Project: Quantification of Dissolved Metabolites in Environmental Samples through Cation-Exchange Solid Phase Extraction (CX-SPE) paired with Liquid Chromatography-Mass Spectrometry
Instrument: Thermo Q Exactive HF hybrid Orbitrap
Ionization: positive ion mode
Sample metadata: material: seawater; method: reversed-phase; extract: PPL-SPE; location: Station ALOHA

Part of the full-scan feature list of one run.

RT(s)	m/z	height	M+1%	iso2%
318	247.202	6.6e4	-	-
318	244.015	6.1e4	-	-
319	176.573	9.9e4	-	-
319	139.112	7.3e4	-	-
320	156.060	3.2e5	15	-
320	211.097	2.3e5	-	-
320	233.079	5.1e5	11	-
320	256.154	1.6e5	-	-
320	105.034	1.2e5	-	-
320	149.079	1.1e5	-	-
320	382.223	6.2e4	-	-
321	212.144	1.0e5	-	-
321	188.563	5.2e5	-	-
322	393.155	7.7e4	-	-
322	188.563	4.5e5	-	-
323	216.159	1.5e5	-	-
323	310.129	1.4e5	-	-
323	411.165	8.5e4	-	-
323	198.149	7.2e4	-	-
323	382.186	7.0e4	-	-
323	228.160	6.6e4	-	-
323	123.097	1.3e5	-	-
324	463.230	6.8e4	-	-
324	211.133	6.2e4	-	-
325	365.160	8.5e4	-	-
325	180.175	2.4e5	15	-
325	213.146	9.0e4	-	-
325	222.527	6.4e4	-	-
326	191.164	1.1e5	-	-
326	163.148	1.0e5	-	-
326	215.128	6.9e4	-	-
326	395.216	4.3e5	18	-
326	206.094	1.5e5	-	-
326	232.154	1.3e5	-	-
326	260.186	1.1e5	-	-
326	355.223	6.4e4	-	-
326	411.180	6.2e4	-	-
327	226.607	6.4e4	-	-
328	294.134	7.9e4	-	-
329	562.344	5.9e4	-	-
